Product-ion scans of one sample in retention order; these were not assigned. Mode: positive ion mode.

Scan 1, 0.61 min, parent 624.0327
+ (0-5%): 331.9528 / 393.9693 / 413.9758 / 455.9843 / 475.9919 / 624.0301
++ (5-30%): 477.9883 / 540.0056 / 558.0153
+++ (30-100%): 622.0285

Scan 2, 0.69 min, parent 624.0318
+ (0-5%): 393.9702 / 413.9758 / 415.9718 / 455.9840 / 475.9913 / 558.0156 / 624.0317
++ (5-30%): 477.9879 / 540.0046
+++ (30-100%): 622.0287

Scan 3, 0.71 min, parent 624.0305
+ (0-5%): 393.9687 / 413.9745 / 415.9705 / 455.9856 / 475.9919 / 624.0328
++ (5-30%): 477.9883 / 540.0047 / 558.0156
+++ (30-100%): 622.0287

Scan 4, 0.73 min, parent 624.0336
+ (0-5%): 393.9692 / 413.9754 / 415.9702 / 455.9875 / 475.9923 / 624.0321
++ (5-30%): 477.9874 / 540.0045 / 558.0162
+++ (30-100%): 622.0290

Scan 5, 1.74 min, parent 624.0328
+ (0-5%): 393.9678 / 413.9755 / 415.9700 / 455.9852 / 475.9923 / 558.0126 / 624.0330
++ (5-30%): 477.9878 / 540.0047
+++ (30-100%): 622.0280

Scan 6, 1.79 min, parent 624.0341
+ (0-5%): 331.9534 / 393.9710 / 413.9748 / 455.9874 / 475.9919 / 558.0156 / 624.0334
++ (5-30%): 477.9874 / 540.0038
+++ (30-100%): 622.0290

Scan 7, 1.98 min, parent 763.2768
++ (5-30%): 145.0251 / 163.0380 / 377.0873 / 409.1093 / 410.1133 / 410.1852 / 411.1191 / 411.1912
+++ (30-100%): 409.1814

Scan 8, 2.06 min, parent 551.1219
++ (5-30%): 145.0293 / 164.0412 / 213.0103 / 374.0736 / 387.0534 / 393.0457 / 405.0673 / 411.0566 / 429.0676
+++ (30-100%): 163.0383

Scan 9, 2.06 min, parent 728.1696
+ (0-5%): 145.0296 / 359.0717 / 374.0726 / 411.0593 / 585.1071
++ (5-30%): 164.0413 / 215.0511 / 378.0869
+++ (30-100%): 163.0385 / 377.0831

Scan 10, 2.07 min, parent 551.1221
+ (0-5%): 149.0947 / 375.0337
++ (5-30%): 117.0315 / 145.0271 / 164.0416 / 207.1365 / 393.0453 / 411.0589 / 429.0673
+++ (30-100%): 163.0384

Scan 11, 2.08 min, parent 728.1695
+ (0-5%): 145.0269 / 164.0425 / 185.0212 / 197.0415 / 373.1796
++ (5-30%): 215.0520 / 359.0719 / 378.0879
+++ (30-100%): 163.0381 / 377.0837

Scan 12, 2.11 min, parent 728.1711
++ (5-30%): 145.0314 / 163.0384 / 164.0432 / 215.0532 / 373.1845 / 378.0862 / 409.1835
+++ (30-100%): 377.0827

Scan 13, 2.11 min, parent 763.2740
++ (5-30%): 163.0387 / 247.0553 / 373.1822 / 377.0833 / 379.0986 / 410.1121 / 410.1846 / 411.1923
+++ (30-100%): 409.1099 / 409.1792

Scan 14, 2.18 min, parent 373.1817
++ (5-30%): 145.0268 / 163.0380 / 173.1312 / 191.1431 / 329.1523 / 371.1656
+++ (30-100%): 373.1822

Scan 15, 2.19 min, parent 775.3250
++ (5-30%): 207.1382 / 304.0510 / 357.1052 / 389.1348 / 409.1102 / 409.1818 / 410.1881 / 465.1020 / 466.1048
+++ (30-100%): 303.0488

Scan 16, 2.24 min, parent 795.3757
+ (0-5%): 207.1370 / 334.0591 / 410.1131 / 633.1348
++ (5-30%): 409.1100 / 410.1852 / 411.1902
+++ (30-100%): 409.1822

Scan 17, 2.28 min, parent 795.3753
+ (0-5%): 633.1345
++ (5-30%): 247.0561 / 410.1129 / 410.1869 / 411.1195 / 411.1529 / 411.1880 / 439.1495
+++ (30-100%): 409.1089 / 409.1831

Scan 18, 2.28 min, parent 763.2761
++ (5-30%): 163.0386 / 229.1172 / 377.0845 / 410.1135 / 410.1842 / 411.1943 / 412.2032 / 425.0703
+++ (30-100%): 409.1079 / 409.1818

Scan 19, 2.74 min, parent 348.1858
+ (0-5%): 129.1376 / 177.0544
++ (5-30%): 124.0478 / 137.0594 / 165.0537 / 223.1145 / 294.1872
+++ (30-100%): 123.0444 / 222.1119 / 293.1843

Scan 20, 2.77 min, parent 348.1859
++ (5-30%): 112.1135 / 124.0479 / 129.1379 / 165.0540 / 223.1132 / 294.1884 / 303.0486
+++ (30-100%): 123.0438 / 222.1115 / 293.1843

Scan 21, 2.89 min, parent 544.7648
+ (0-5%): 163.0592 / 251.1778 / 449.3419 / 464.1855
++ (5-30%): 269.1887 / 448.3359 / 535.7582 / 536.2609 / 536.7495
+++ (30-100%): 544.7643

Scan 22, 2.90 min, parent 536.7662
++ (5-30%): 161.1316 / 448.3393 / 458.2051 / 528.7614 / 529.2703 / 536.7663
+++ (30-100%): 457.2042 / 457.7054 / 527.7612 / 528.2626

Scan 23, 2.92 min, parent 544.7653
++ (5-30%): 138.0940 / 145.0479 / 163.0601 / 269.1825 / 448.3411 / 464.1853 / 500.3182 / 536.2585 / 536.7496
+++ (30-100%): 544.7637

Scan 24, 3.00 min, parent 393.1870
+ (0-5%): 203.0536
+++ (30-100%): 393.1870

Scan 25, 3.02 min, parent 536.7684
++ (5-30%): 145.0485 / 161.1318 / 255.2101 / 458.2059 / 528.7651 / 536.7656
+++ (30-100%): 457.2045 / 457.7065 / 527.7624 / 528.2634

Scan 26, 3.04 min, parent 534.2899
++ (5-30%): 145.0490 / 161.1314 / 255.2101 / 414.3344 / 432.3467 / 458.2071
+++ (30-100%): 457.2051 / 457.7068 / 527.7624 / 528.2629

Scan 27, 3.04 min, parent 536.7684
++ (5-30%): 161.1317 / 255.2099 / 458.2066 / 528.7618 / 534.7520 / 536.7665
+++ (30-100%): 457.2043 / 457.7067 / 527.7619 / 528.2617

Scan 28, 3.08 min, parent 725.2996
++ (5-30%): 138.0915 / 194.0795 / 340.0989 / 357.1054 / 504.1735
+++ (30-100%): 166.0854 / 204.0655 / 212.0890 / 339.0956 / 371.1216

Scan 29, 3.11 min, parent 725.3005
++ (5-30%): 194.0811 / 340.0967 / 372.1252 / 460.1793 / 496.1669 / 504.1721 / 536.2009
+++ (30-100%): 166.0859 / 339.0951 / 371.1227

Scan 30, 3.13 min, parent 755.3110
++ (5-30%): 315.0996 / 347.1218 / 370.1095 / 534.1863
+++ (30-100%): 368.0989 / 369.1070 / 400.1252 / 401.1324 / 566.2124 / 567.2156

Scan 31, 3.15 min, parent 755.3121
++ (5-30%): 347.1225 / 367.0912 / 370.1098 / 401.1323 / 534.1895 / 567.2129
+++ (30-100%): 368.0989 / 369.1063 / 400.1259 / 566.2115

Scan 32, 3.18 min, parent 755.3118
++ (5-30%): 347.1217 / 368.0987 / 370.1111 / 534.1850
+++ (30-100%): 315.0956 / 369.1057 / 400.1243 / 401.1328 / 566.2111 / 567.2132

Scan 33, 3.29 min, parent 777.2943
++ (5-30%): 347.0982 / 392.0905 / 422.1064 / 424.1182 / 590.2021 / 777.2919
+++ (30-100%): 391.0887 / 423.1148 / 588.1933 / 589.1973

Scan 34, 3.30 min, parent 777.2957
++ (5-30%): 369.1055 / 392.0916 / 422.1062 / 424.1178 / 590.2050
+++ (30-100%): 391.0894 / 423.1151 / 588.1933 / 589.1969 / 777.2937

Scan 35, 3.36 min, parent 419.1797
++ (5-30%): 108.0794 / 137.0792 / 172.0380 / 327.1313 / 355.1261 / 387.1573 / 416.3492 / 417.3516
+++ (30-100%): 136.0757 / 204.0642

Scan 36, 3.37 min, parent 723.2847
++ (5-30%): 120.0812 / 430.1378 / 458.1353 / 477.1460 / 494.1532 / 495.1570 / 508.1725
+++ (30-100%): 138.0911 / 166.0864 / 476.1433

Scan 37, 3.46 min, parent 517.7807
+ (0-5%): 97.0289 / 133.0495 / 273.2209
++ (5-30%): 115.0393 / 127.0390 / 145.0500 / 163.0601 / 255.2106 / 417.3560
+++ (30-100%): 416.3532

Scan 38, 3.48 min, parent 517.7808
+ (0-5%): 97.0286 / 133.0497 / 418.3573
++ (5-30%): 115.0391 / 127.0391 / 145.0495 / 163.0603 / 255.2111 / 417.3555
+++ (30-100%): 416.3532

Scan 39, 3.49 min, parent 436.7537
+ (0-5%): 97.0283 / 115.0386 / 161.1329 / 418.3581
++ (5-30%): 145.0495 / 163.0600 / 255.2100 / 273.2200 / 417.3556
+++ (30-100%): 416.3526

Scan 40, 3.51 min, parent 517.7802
+ (0-5%): 97.0282 / 133.0496 / 418.3558
++ (5-30%): 115.0390 / 127.0388 / 145.0492 / 163.0600 / 255.2104 / 417.3553
+++ (30-100%): 416.3519

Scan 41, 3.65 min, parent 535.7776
+ (0-5%): 140.1451 / 207.0652 / 414.3306 / 479.1409
++ (5-30%): 430.3668 / 457.2079 / 457.7041 / 526.7726 / 527.2759
+++ (30-100%): 535.7783

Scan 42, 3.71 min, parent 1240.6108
++ (5-30%): 175.0389 / 208.0674 / 255.2092 / 273.2200 / 369.1167 / 416.3542 / 784.4522 / 1222.6031
+++ (30-100%): 207.0654 / 1240.6105

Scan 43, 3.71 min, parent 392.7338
+ (0-5%): 369.1184
++ (5-30%): 119.0491 / 147.0433 / 161.1322 / 176.0418 / 208.0678 / 255.2083 / 273.2216
+++ (30-100%): 175.0384 / 207.0650

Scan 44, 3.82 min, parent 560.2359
++ (5-30%): 257.1913 / 275.2005 / 293.2089 / 315.1913 / 366.1535 / 494.2035 / 501.2414 / 520.2555
+++ (30-100%): 477.2443 / 519.2554

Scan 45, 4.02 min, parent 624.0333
+ (0-5%): 331.9500 / 393.9670 / 413.9787 / 455.9868 / 475.9896 / 558.0152 / 624.0308
++ (5-30%): 477.9869 / 540.0053
+++ (30-100%): 622.0287

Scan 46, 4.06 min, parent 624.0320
+ (0-5%): 331.9501 / 393.9679 / 413.9746 / 455.9866 / 475.9927 / 624.0363
++ (5-30%): 477.9877 / 540.0046 / 558.0167
+++ (30-100%): 622.0290

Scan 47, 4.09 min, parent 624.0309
+ (0-5%): 393.9705 / 413.9763 / 455.9867 / 475.9908 / 558.0133 / 624.0355
++ (5-30%): 477.9858 / 540.0047
+++ (30-100%): 622.0286

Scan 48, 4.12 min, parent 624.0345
+ (0-5%): 393.9695 / 455.9858 / 475.9929 / 541.0082 / 558.0142 / 624.0330
++ (5-30%): 477.9876 / 540.0054
+++ (30-100%): 622.0287

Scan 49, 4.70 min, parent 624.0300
+ (0-5%): 393.9682 / 413.9709 / 415.9704 / 455.9867 / 475.9923 / 624.0325
++ (5-30%): 477.9891 / 540.0047 / 558.0142
+++ (30-100%): 622.0283

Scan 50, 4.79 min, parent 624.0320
+ (0-5%): 393.9694 / 415.9707 / 455.9857 / 475.9914 / 541.0092 / 624.0328
++ (5-30%): 477.9879 / 540.0031 / 558.0154
+++ (30-100%): 622.0288

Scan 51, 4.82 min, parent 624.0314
+ (0-5%): 331.9522 / 393.9684 / 415.9691 / 455.9855 / 475.9915 / 624.0317
++ (5-30%): 477.9895 / 540.0043 / 558.0158
+++ (30-100%): 622.0295

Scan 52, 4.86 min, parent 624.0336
+ (0-5%): 393.9682 / 413.9743 / 415.9695 / 475.9915 / 541.0079
++ (5-30%): 455.9854 / 477.9877 / 540.0055 / 558.0164
+++ (30-100%): 622.0279

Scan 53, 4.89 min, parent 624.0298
+ (0-5%): 351.9582 / 393.9690 / 415.9710 / 455.9825 / 475.9932 / 624.0357
++ (5-30%): 477.9888 / 540.0056 / 558.0146
+++ (30-100%): 622.0285

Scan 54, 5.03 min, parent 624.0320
+ (0-5%): 331.9515 / 415.9707 / 455.9865 / 475.9925 / 558.0184 / 624.0292
++ (5-30%): 393.9688 / 477.9880 / 540.0045
+++ (30-100%): 622.0292

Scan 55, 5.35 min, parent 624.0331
+ (0-5%): 331.9543 / 351.9572 / 393.9700 / 455.9863 / 624.0329
++ (5-30%): 475.9926 / 477.9870 / 540.0066 / 558.0162
+++ (30-100%): 622.0288

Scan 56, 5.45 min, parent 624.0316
+ (0-5%): 413.9773 / 415.9711 / 455.9859 / 475.9914 / 624.0356
++ (5-30%): 393.9691 / 477.9868 / 540.0048 / 558.0168
+++ (30-100%): 622.0281

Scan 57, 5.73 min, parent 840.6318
++ (5-30%): 147.1178 / 159.1150 / 161.1336 / 175.1448 / 256.2152 / 263.2372 / 822.6145 / 823.6257
+++ (30-100%): 255.2093 / 840.6327

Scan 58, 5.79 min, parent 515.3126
+ (0-5%): 314.2756 / 478.2628 / 515.3090
++ (5-30%): 146.9805 / 184.0720 / 313.2707 / 460.2497 / 478.3241
+++ (30-100%): 104.1065 / 459.2474

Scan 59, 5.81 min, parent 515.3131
+ (0-5%): 176.9870
++ (5-30%): 104.1067 / 146.9808 / 313.2733 / 314.2710 / 437.1920 / 460.2508 / 478.3281 / 515.3089
+++ (30-100%): 459.2466

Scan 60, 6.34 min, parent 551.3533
+ (0-5%): 199.0924
+++ (30-100%): 551.3535

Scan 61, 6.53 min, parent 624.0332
+ (0-5%): 331.9543 / 415.9698 / 455.9865 / 477.9882 / 541.0112 / 558.0130
++ (5-30%): 393.9670 / 475.9922 / 540.0073
+++ (30-100%): 622.0291

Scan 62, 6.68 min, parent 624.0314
+ (0-5%): 393.9687 / 413.9754 / 415.9730 / 455.9861 / 475.9969 / 624.0361
++ (5-30%): 477.9897 / 540.0051 / 558.0162
+++ (30-100%): 622.0285

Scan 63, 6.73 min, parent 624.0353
+ (0-5%): 393.9707 / 415.9694 / 455.9884 / 457.9801 / 475.9906 / 624.0304
++ (5-30%): 477.9884 / 540.0063 / 558.0128
+++ (30-100%): 622.0285

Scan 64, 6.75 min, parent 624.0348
+ (0-5%): 331.9551 / 415.9729 / 455.9865
++ (5-30%): 393.9700 / 413.9736 / 475.9926 / 477.9880 / 540.0048 / 558.0154
+++ (30-100%): 622.0293

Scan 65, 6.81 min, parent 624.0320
+ (0-5%): 413.9724 / 455.9890 / 624.0343
++ (5-30%): 393.9679 / 475.9939 / 477.9892 / 540.0049 / 558.0143
+++ (30-100%): 622.0289

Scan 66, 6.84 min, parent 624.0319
+ (0-5%): 333.9506 / 351.9618 / 393.9679 / 413.9760 / 475.9941 / 558.0174
++ (5-30%): 455.9863 / 477.9871 / 540.0062
+++ (30-100%): 622.0283

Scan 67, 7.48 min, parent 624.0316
+ (0-5%): 331.9539 / 393.9684 / 413.9766 / 415.9692 / 455.9869 / 475.9917
++ (5-30%): 477.9881 / 540.0032 / 558.0131
+++ (30-100%): 622.0289

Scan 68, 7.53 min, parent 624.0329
+ (0-5%): 331.9521 / 393.9694 / 413.9767 / 415.9716 / 455.9838 / 475.9906
++ (5-30%): 477.9881 / 540.0047 / 558.0133
+++ (30-100%): 622.0289

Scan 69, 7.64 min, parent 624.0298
+ (0-5%): 393.9672 / 413.9730 / 415.9678 / 455.9851 / 624.0321
++ (5-30%): 475.9921 / 477.9884 / 540.0044 / 558.0163
+++ (30-100%): 622.0289

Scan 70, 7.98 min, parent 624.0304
+ (0-5%): 331.9529 / 393.9682 / 413.9748 / 415.9690 / 455.9850 / 475.9937 / 558.0127
++ (5-30%): 477.9875 / 540.0048
+++ (30-100%): 622.0288

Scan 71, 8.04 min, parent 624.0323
+ (0-5%): 289.9421 / 331.9532 / 393.9695 / 413.9763 / 455.9845 / 475.9951
++ (5-30%): 477.9883 / 540.0059 / 558.0136
+++ (30-100%): 622.0295

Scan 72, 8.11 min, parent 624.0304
+ (0-5%): 393.9692 / 413.9714 / 415.9699 / 455.9838 / 475.9916 / 624.0332
++ (5-30%): 477.9890 / 540.0059 / 558.0168
+++ (30-100%): 622.0281

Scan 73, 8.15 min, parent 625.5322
++ (5-30%): 135.1162 / 163.1468 / 393.9714 / 415.9736 / 477.9858 / 540.0049 / 541.0061 / 558.0150
+++ (30-100%): 622.0294 / 623.0311

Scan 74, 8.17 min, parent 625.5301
++ (5-30%): 215.1778 / 331.9553 / 393.9693 / 475.9905 / 477.9925 / 478.9896 / 540.0073 / 541.0042
+++ (30-100%): 622.0281 / 623.0314

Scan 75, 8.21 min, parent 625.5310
+ (0-5%): 119.0853
++ (5-30%): 413.9762 / 455.9874 / 477.9871 / 540.0010 / 541.0127 / 558.0136 / 624.0292
+++ (30-100%): 622.0280 / 623.0295

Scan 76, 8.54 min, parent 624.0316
+ (0-5%): 351.9594 / 393.9699 / 415.9696 / 455.9890 / 475.9932 / 558.0159 / 624.0290
++ (5-30%): 477.9892 / 540.0052
+++ (30-100%): 622.0286

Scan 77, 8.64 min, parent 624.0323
+ (0-5%): 393.9697 / 413.9734 / 415.9706 / 455.9852 / 475.9950 / 558.0176 / 624.0306
++ (5-30%): 477.9879 / 540.0044
+++ (30-100%): 622.0275

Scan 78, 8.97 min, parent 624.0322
+ (0-5%): 393.9695 / 415.9716 / 455.9869 / 475.9944 / 541.0076 / 558.0131 / 624.0305
++ (5-30%): 477.9890 / 540.0059
+++ (30-100%): 622.0284

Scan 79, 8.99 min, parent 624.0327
+ (0-5%): 331.9489 / 393.9703 / 413.9777 / 455.9854 / 475.9890 / 558.0135 / 624.0323
++ (5-30%): 477.9882 / 540.0053
+++ (30-100%): 622.0286

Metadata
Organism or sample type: Solanum lycopersicum
Acquired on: maXis
Preparation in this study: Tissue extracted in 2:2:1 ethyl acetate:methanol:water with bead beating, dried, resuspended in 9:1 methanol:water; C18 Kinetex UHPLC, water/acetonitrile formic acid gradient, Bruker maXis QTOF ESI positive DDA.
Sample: material: petiole; method: maXis QTOF, C18, positive mode
Dataset: 3D Nightshade MaXis
Tags: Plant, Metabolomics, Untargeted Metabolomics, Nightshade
